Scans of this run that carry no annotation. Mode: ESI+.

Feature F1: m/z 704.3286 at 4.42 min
{"peaks": [[189.088,100],[190.091,19],[325.150,6],[452.223,5],[523.251,5],[580.267,7],[603.275,7]]}

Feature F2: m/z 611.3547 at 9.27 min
{"peaks": [[261.110,5],[299.161,100],[300.164,14],[301.166,2],[317.171,51],[318.176,8],[319.178,2],[339.152,2]]}

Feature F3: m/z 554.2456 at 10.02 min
{"peaks": [[395.253,4],[484.245,4],[500.215,6],[536.232,13],[537.234,4],[554.244,100]]}

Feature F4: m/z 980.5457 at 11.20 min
{"peaks": [[226.950,1],[948.517,36],[949.522,22],[950.524,5],[980.544,100]]}

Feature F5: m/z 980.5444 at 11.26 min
{"peaks": [[226.953,5],[948.518,52],[949.520,37],[950.526,10],[951.526,7],[980.543,100]]}

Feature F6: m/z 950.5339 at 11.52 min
{"peaks": [[158.965,2],[226.953,2],[741.427,2],[742.438,2],[918.506,34],[919.510,23],[920.516,5],[921.517,2],[932.521,3],[933.520,2],[948.522,2],[950.534,100]]}

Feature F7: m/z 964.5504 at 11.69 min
{"peaks": [[200.955,1],[226.953,1],[539.352,1],[608.374,1],[636.371,1],[755.444,2],[932.524,42],[933.525,21],[934.529,8],[935.535,1],[946.545,1],[964.549,100]]}

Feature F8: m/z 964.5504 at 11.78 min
{"peaks": [[226.954,2],[539.348,2],[755.445,2],[932.522,28],[933.525,23],[934.527,8],[935.534,2],[964.549,100]]}

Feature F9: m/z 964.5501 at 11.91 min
{"peaks": [[226.950,7],[932.523,35],[933.526,28],[934.526,10],[964.548,100]]}

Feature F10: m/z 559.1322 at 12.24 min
{"peaks": [[207.034,5],[208.034,2],[209.031,1],[223.065,5],[224.065,3],[225.044,1],[225.062,2],[266.999,6],[268.000,3],[268.997,4],[269.998,1],[281.051,5],[282.051,3],[283.049,3],[284.050,1],[285.009,1],[287.007,1],[355.069,4],[356.070,5],[357.068,5],[358.068,1],[559.131,100]]}

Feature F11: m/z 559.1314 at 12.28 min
{"peaks": [[207.033,5],[208.035,2],[209.031,2],[223.064,7],[224.065,4],[225.043,1],[225.062,2],[266.999,7],[267.999,5],[268.998,3],[281.051,5],[282.052,4],[283.049,3],[284.050,1],[287.007,1],[342.017,1],[355.070,6],[356.070,5],[357.067,6],[358.068,2],[359.067,1],[559.130,100]]}

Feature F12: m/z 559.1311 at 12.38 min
{"peaks": [[207.034,11],[208.032,5],[223.065,10],[224.063,6],[266.998,7],[268.000,8],[268.995,7],[281.050,6],[282.052,16],[283.049,6],[342.017,5],[355.069,9],[356.069,8],[357.068,10],[559.130,100]]}

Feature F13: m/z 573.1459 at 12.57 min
{"peaks": [[190.946,6],[207.033,9],[224.068,6],[236.925,6],[237.078,12],[238.078,6],[266.999,8],[268.001,7],[281.050,15],[282.053,13],[283.047,9],[328.961,7],[342.018,6],[355.069,13],[356.073,5],[357.071,8],[569.319,7],[570.867,5],[573.146,100]]}

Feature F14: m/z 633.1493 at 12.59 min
{"peaks": [[207.033,3],[208.034,1],[209.030,1],[223.064,3],[224.065,1],[225.062,1],[266.999,4],[268.000,2],[268.997,2],[281.051,4],[282.052,2],[283.049,2],[341.017,2],[342.018,1],[343.015,1],[355.069,6],[356.070,4],[357.067,4],[358.067,1],[359.065,1],[633.149,100]]}

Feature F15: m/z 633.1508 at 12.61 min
{"peaks": [[207.033,2],[208.033,1],[209.030,1],[223.064,3],[224.065,1],[225.061,1],[266.999,4],[268.000,2],[268.997,2],[281.051,3],[282.052,1],[283.049,1],[341.017,2],[342.018,1],[343.015,1],[355.069,5],[356.070,3],[357.068,4],[358.068,1],[633.149,100]]}

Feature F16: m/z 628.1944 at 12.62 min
{"peaks": [[147.067,3],[207.033,23],[223.064,32],[224.065,5],[225.044,3],[266.999,53],[267.999,8],[268.996,5],[281.051,38],[282.051,7],[283.049,4],[285.009,6],[299.061,4],[341.017,29],[342.018,6],[343.015,4],[355.069,100],[356.070,25],[357.067,15],[358.068,3],[371.100,4],[429.087,3]]}

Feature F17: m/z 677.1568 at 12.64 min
{"peaks": [[200.953,8],[281.050,4],[283.048,2],[341.019,3],[342.016,4],[355.069,5],[356.069,4],[357.065,2],[467.100,4],[468.100,2],[541.121,3],[633.147,10],[634.148,7],[635.145,3],[658.146,12],[659.144,54],[659.260,2],[660.146,32],[661.141,21],[662.143,7],[663.142,5],[677.156,100]]}

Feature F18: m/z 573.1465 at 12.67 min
{"peaks": [[190.942,5],[207.032,11],[221.084,4],[223.065,11],[237.079,25],[238.080,8],[239.078,21],[267.000,14],[268.000,6],[268.996,5],[281.051,15],[282.053,17],[283.048,8],[299.062,4],[326.964,7],[341.022,4],[355.070,10],[356.071,8],[357.067,8],[573.145,100]]}

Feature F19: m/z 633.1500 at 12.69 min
{"peaks": [[207.033,6],[208.034,2],[209.031,1],[223.064,9],[224.066,2],[225.060,2],[266.999,9],[268.000,3],[268.996,4],[281.051,8],[282.051,4],[283.048,4],[299.061,1],[341.017,4],[342.017,2],[343.015,3],[355.069,14],[356.069,10],[357.068,8],[358.067,2],[359.030,1],[633.149,100]]}

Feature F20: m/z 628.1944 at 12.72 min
{"peaks": [[191.002,6],[207.032,22],[223.065,40],[224.065,9],[225.043,7],[225.061,6],[266.999,69],[267.999,20],[268.997,9],[281.050,51],[282.052,10],[283.049,9],[285.009,11],[299.060,6],[341.018,32],[342.018,8],[343.014,11],[355.069,100],[356.070,32],[357.068,21],[371.103,8],[429.089,6]]}

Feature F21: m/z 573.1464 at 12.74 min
{"peaks": [[147.067,3],[207.033,6],[209.030,2],[223.062,3],[224.065,2],[237.079,15],[238.081,8],[239.076,5],[240.081,2],[266.999,8],[267.998,4],[268.997,3],[281.051,14],[282.052,9],[283.049,5],[299.063,2],[342.018,2],[355.070,4],[356.070,4],[357.068,7],[358.068,5],[573.146,100]]}

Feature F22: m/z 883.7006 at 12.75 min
{"peaks": [[226.953,6],[881.705,44],[883.700,100]]}

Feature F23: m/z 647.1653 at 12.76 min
{"peaks": [[174.956,4],[207.032,3],[223.065,3],[224.064,4],[237.079,17],[238.080,7],[239.077,6],[266.999,19],[268.000,8],[268.997,6],[281.052,7],[282.052,3],[283.047,6],[287.008,3],[341.018,6],[342.020,6],[355.070,16],[356.070,18],[357.068,12],[358.066,3],[359.063,4],[647.164,100]]}

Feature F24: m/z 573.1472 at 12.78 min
{"peaks": [[147.068,1],[207.033,4],[208.034,2],[223.065,4],[224.065,2],[237.080,12],[238.081,6],[239.077,5],[266.999,5],[267.999,3],[268.997,3],[281.051,12],[282.052,7],[283.049,7],[284.050,2],[341.017,2],[343.015,1],[355.069,5],[356.070,5],[357.067,5],[358.067,1],[573.146,100]]}

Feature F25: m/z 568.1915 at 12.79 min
{"peaks": [[147.068,13],[207.033,26],[207.070,6],[223.064,30],[225.043,5],[237.080,100],[238.080,18],[239.077,8],[266.999,47],[267.999,10],[268.997,5],[281.051,100],[282.052,22],[283.049,11],[285.009,7],[299.061,12],[326.965,13],[341.017,16],[355.069,57],[356.070,18],[357.067,10],[415.036,7]]}

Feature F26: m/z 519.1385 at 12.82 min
{"peaks": [[147.067,28],[148.068,7],[174.956,6],[190.945,9],[207.034,8],[216.942,5],[221.084,8],[265.018,14],[281.051,100],[282.052,25],[283.049,19],[299.061,24],[326.965,31],[327.967,9],[341.017,14],[415.034,6]]}

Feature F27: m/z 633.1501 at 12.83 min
{"peaks": [[158.966,4],[200.953,2],[207.033,5],[209.031,2],[223.066,5],[224.065,3],[226.952,3],[266.998,12],[267.999,3],[268.996,4],[281.051,9],[282.050,5],[283.049,3],[301.211,5],[341.018,3],[342.016,4],[355.069,15],[356.070,7],[357.067,7],[358.069,3],[359.063,2],[633.149,100]]}

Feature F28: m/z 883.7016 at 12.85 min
{"peaks": [[200.953,7],[301.216,4],[411.184,5],[881.706,31],[883.700,100]]}

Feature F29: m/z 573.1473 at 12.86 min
{"peaks": [[207.032,5],[208.033,4],[209.033,4],[223.064,5],[224.065,4],[225.061,3],[237.080,12],[238.080,7],[239.078,5],[266.999,6],[268.000,4],[268.997,4],[281.052,15],[282.051,7],[283.049,7],[299.060,3],[301.211,16],[341.021,3],[355.067,9],[356.070,10],[357.068,6],[573.145,100]]}

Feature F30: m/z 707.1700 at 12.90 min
{"peaks": [[147.068,1],[207.033,2],[223.064,2],[224.065,1],[266.999,3],[268.000,1],[268.997,1],[281.051,3],[282.052,1],[283.049,1],[341.018,4],[342.018,2],[343.015,2],[355.069,6],[356.070,4],[357.067,3],[358.068,1],[429.088,1],[707.168,100]]}

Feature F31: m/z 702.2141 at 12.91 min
{"peaks": [[147.068,6],[207.033,15],[223.064,23],[224.065,4],[266.999,35],[268.000,6],[268.997,4],[281.051,42],[282.052,8],[283.049,5],[285.010,4],[299.061,4],[341.018,54],[342.018,12],[343.015,7],[355.070,100],[356.070,22],[357.067,13],[359.028,6],[371.100,7],[429.087,11],[430.088,4]]}

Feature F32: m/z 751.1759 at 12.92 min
{"peaks": [[281.052,3],[285.038,5],[323.080,3],[356.070,3],[357.068,2],[467.101,7],[468.102,4],[469.098,2],[541.119,6],[542.121,3],[543.118,3],[707.164,4],[708.170,2],[709.167,2],[732.164,6],[733.165,25],[734.164,12],[735.164,11],[736.163,4],[747.174,2],[749.177,2],[751.175,100]]}

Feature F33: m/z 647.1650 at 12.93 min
{"peaks": [[174.955,2],[200.954,3],[207.034,3],[221.086,2],[237.080,14],[238.080,6],[239.077,4],[266.999,10],[268.001,4],[268.998,7],[281.050,9],[282.051,4],[283.050,4],[301.214,3],[341.017,8],[342.017,4],[343.013,5],[355.069,15],[356.070,9],[357.067,6],[358.066,3],[647.164,100]]}

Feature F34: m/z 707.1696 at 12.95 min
{"peaks": [[147.068,1],[207.033,2],[223.064,3],[224.065,1],[225.061,1],[266.999,4],[268.000,2],[268.996,1],[281.051,5],[282.052,2],[283.049,2],[341.017,5],[342.018,3],[343.015,3],[355.069,9],[356.070,5],[357.067,5],[358.067,1],[429.088,1],[430.089,1],[431.087,1],[707.168,100]]}

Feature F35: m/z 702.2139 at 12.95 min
{"peaks": [[147.068,6],[207.033,15],[223.064,31],[266.999,36],[267.999,8],[268.997,5],[281.051,48],[282.052,9],[283.050,5],[285.009,5],[297.082,4],[299.062,4],[341.017,57],[342.017,15],[343.015,8],[355.069,100],[356.070,26],[357.068,15],[359.028,6],[371.100,7],[429.087,12],[430.088,4]]}

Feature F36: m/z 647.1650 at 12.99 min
{"peaks": [[207.032,5],[208.032,3],[223.064,4],[237.079,14],[238.080,5],[239.078,4],[266.999,15],[268.000,5],[268.997,4],[281.051,12],[282.051,5],[283.049,3],[341.017,6],[342.017,5],[343.015,4],[347.177,3],[355.069,16],[356.069,9],[357.067,12],[358.071,3],[441.291,6],[647.164,100]]}

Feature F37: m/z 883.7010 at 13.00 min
{"peaks": [[158.966,3],[200.953,4],[226.951,3],[336.928,2],[881.705,40],[883.701,100]]}

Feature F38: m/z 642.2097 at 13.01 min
{"peaks": [[147.068,6],[207.034,14],[221.085,9],[223.065,15],[224.065,5],[237.079,59],[238.080,14],[239.077,6],[266.999,61],[267.999,9],[268.998,8],[281.051,50],[282.052,10],[283.049,11],[285.010,9],[299.062,5],[341.017,32],[342.018,13],[343.015,8],[355.069,100],[356.069,23],[357.068,14]]}

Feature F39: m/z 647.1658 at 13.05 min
{"peaks": [[147.067,2],[207.033,5],[221.085,2],[223.065,4],[237.080,16],[238.080,5],[239.077,4],[266.999,9],[268.000,5],[268.996,5],[281.051,9],[282.051,4],[283.049,5],[341.017,7],[342.018,4],[343.014,4],[355.069,18],[356.070,11],[357.068,10],[358.067,3],[441.291,4],[647.163,100]]}

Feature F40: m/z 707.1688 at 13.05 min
{"peaks": [[207.033,3],[208.034,3],[223.064,4],[225.061,3],[226.949,3],[266.999,9],[268.000,5],[268.996,3],[281.051,11],[282.052,5],[283.047,5],[341.018,13],[342.019,9],[343.015,6],[355.069,18],[356.070,10],[357.066,12],[367.298,3],[430.088,4],[431.085,3],[705.511,7],[707.166,100]]}

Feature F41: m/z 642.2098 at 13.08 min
{"peaks": [[147.068,5],[207.033,11],[221.085,7],[223.064,15],[237.080,59],[238.081,8],[239.077,5],[266.999,39],[268.000,9],[268.997,4],[281.051,43],[282.052,8],[283.049,4],[285.009,6],[299.062,5],[341.017,28],[342.018,6],[343.015,4],[355.069,100],[356.070,25],[357.067,14],[371.101,4]]}

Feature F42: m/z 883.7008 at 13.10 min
{"peaks": [[158.966,5],[216.941,5],[226.951,6],[413.268,7],[881.704,35],[883.699,100]]}

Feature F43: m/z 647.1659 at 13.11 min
{"peaks": [[147.068,1],[207.033,1],[221.085,1],[223.064,2],[237.080,6],[238.080,2],[239.077,1],[266.999,5],[268.000,2],[268.997,2],[281.051,4],[282.052,2],[283.049,1],[285.009,1],[341.017,2],[342.018,1],[343.015,1],[355.069,7],[356.070,5],[357.067,4],[358.067,1],[647.164,100]]}

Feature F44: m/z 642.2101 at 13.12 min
{"peaks": [[147.068,4],[207.033,12],[221.085,6],[223.064,13],[237.080,65],[238.080,9],[239.077,4],[266.999,47],[267.999,9],[268.997,5],[281.051,42],[282.052,9],[283.048,5],[285.009,5],[299.061,4],[341.017,29],[342.018,7],[343.015,4],[355.070,100],[356.070,23],[357.067,14],[429.087,5]]}

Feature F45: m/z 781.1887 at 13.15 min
{"peaks": [[147.068,1],[207.033,1],[223.065,2],[224.065,1],[266.999,3],[267.999,1],[268.997,1],[281.051,5],[282.052,2],[283.049,1],[341.018,5],[342.018,2],[343.015,1],[355.070,10],[356.070,5],[357.068,3],[358.068,1],[371.100,1],[429.088,1],[430.089,1],[431.086,1],[781.187,100]]}

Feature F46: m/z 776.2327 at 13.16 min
{"peaks": [[147.068,6],[207.033,12],[223.064,18],[266.999,28],[267.999,6],[281.051,47],[282.052,8],[283.049,5],[285.010,4],[297.082,4],[299.062,5],[341.018,50],[342.018,12],[343.015,7],[355.070,100],[356.070,27],[357.067,14],[359.028,4],[371.100,9],[415.036,5],[429.088,15],[430.088,5]]}

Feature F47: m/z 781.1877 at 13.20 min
{"peaks": [[147.067,2],[207.033,2],[223.064,3],[266.999,5],[267.999,2],[268.997,1],[281.051,8],[282.052,3],[283.049,2],[341.017,7],[342.018,3],[343.015,2],[355.069,17],[356.070,7],[357.067,6],[358.067,1],[371.100,2],[372.102,1],[429.088,1],[430.088,1],[431.086,1],[781.187,100]]}

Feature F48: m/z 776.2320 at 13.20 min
{"peaks": [[147.068,6],[207.033,11],[223.064,19],[266.999,28],[268.000,5],[268.997,5],[281.051,46],[282.052,9],[283.048,5],[297.082,5],[299.062,6],[341.017,46],[342.017,14],[343.015,7],[355.069,100],[356.070,26],[357.067,15],[359.027,4],[371.100,12],[415.036,5],[429.088,14],[430.088,5]]}

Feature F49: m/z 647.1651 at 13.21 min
{"peaks": [[200.953,4],[207.033,3],[223.063,3],[225.062,3],[237.080,12],[238.080,4],[239.077,3],[266.999,9],[267.999,5],[268.996,4],[281.051,13],[282.051,5],[283.047,6],[341.017,6],[342.017,4],[343.016,4],[355.069,18],[356.069,9],[357.067,7],[358.071,3],[441.289,3],[647.163,100]]}

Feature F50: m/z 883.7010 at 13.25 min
{"peaks": [[200.952,5],[226.952,5],[336.928,2],[783.682,2],[881.705,43],[883.700,100]]}

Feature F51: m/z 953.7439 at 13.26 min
{"peaks": [[158.967,1],[179.003,2],[200.953,4],[226.951,4],[312.315,1],[315.306,1],[445.337,2],[530.429,3],[950.823,1],[953.743,100]]}

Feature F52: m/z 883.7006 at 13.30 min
{"peaks": [[158.964,2],[200.953,5],[226.950,4],[310.927,2],[329.242,4],[439.218,3],[519.387,3],[783.687,2],[881.703,38],[883.700,100]]}

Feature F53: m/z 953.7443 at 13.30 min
{"peaks": [[179.002,2],[200.952,3],[226.950,2],[297.296,4],[311.314,2],[329.244,3],[378.916,2],[439.218,4],[530.432,4],[949.820,2],[953.744,100]]}

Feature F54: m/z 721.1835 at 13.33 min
{"peaks": [[207.033,4],[221.084,3],[223.064,3],[237.080,16],[238.081,5],[239.079,3],[266.999,9],[267.999,6],[268.997,3],[281.051,9],[282.051,5],[283.047,4],[341.018,15],[342.018,9],[343.015,8],[344.016,3],[355.069,18],[356.070,13],[357.067,9],[358.069,3],[431.087,4],[721.183,100]]}

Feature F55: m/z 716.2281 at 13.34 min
{"peaks": [[147.067,9],[207.033,14],[221.085,10],[223.064,14],[237.080,93],[238.080,11],[266.999,42],[268.000,11],[281.051,51],[282.052,11],[283.050,8],[285.010,8],[341.018,71],[342.018,23],[343.015,13],[355.070,100],[356.070,32],[357.067,20],[359.028,8],[371.102,11],[429.088,22],[430.089,7]]}

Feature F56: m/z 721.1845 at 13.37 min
{"peaks": [[147.068,2],[207.034,2],[221.086,2],[223.065,2],[237.080,14],[238.081,4],[239.078,4],[266.999,8],[268.000,3],[268.998,2],[281.051,8],[282.052,3],[283.050,3],[341.018,12],[342.018,7],[343.016,5],[355.070,14],[356.070,9],[357.068,7],[429.088,2],[430.089,2],[721.184,100]]}

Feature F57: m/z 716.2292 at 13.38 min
{"peaks": [[147.068,7],[207.033,12],[221.086,7],[223.065,11],[237.080,68],[238.081,9],[266.999,36],[268.000,6],[281.051,39],[282.052,9],[283.049,5],[285.009,5],[341.018,74],[342.018,16],[343.016,9],[355.070,100],[356.070,29],[357.068,14],[359.028,7],[371.100,7],[429.088,16],[430.089,6]]}

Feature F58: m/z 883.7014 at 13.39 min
{"peaks": [[200.953,12],[226.952,8],[336.930,5],[359.056,5],[361.052,5],[433.075,9],[467.100,6],[469.102,4],[541.123,6],[542.117,14],[543.118,14],[544.118,4],[881.202,5],[881.703,42],[883.702,100]]}

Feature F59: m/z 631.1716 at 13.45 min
{"peaks": [[147.068,1],[207.033,3],[208.034,1],[209.030,1],[223.064,3],[224.065,1],[225.061,1],[266.999,5],[268.000,2],[268.997,2],[281.051,5],[282.052,3],[283.049,3],[299.062,1],[341.017,3],[342.018,2],[343.015,1],[355.069,7],[356.070,4],[357.067,4],[358.068,1],[631.170,100]]}

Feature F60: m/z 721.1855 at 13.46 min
{"peaks": [[147.068,1],[207.034,2],[223.064,2],[237.080,10],[238.080,4],[239.078,2],[266.999,5],[268.000,2],[268.997,2],[281.051,6],[282.052,2],[283.050,2],[341.017,10],[342.018,6],[343.015,4],[344.015,1],[355.069,12],[356.070,7],[357.067,6],[429.088,2],[430.089,1],[721.184,100]]}

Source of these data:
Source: Streptomyces
Mass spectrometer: Bruker maXis ESI Quadrupole TOF
Preparation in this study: Strains grown on YPM agar up to 14 days; agar cores extracted with MeOH, SPE (Evolute ABN), C18 UPLC with water/MeOH 0.1% formic acid gradient, Bruker maXis Q-TOF positive ESI, m/z 150-1550.
Run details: medium: YPM agar; extract: methanol, solid phase extraction; material: agar culture extract
MassIVE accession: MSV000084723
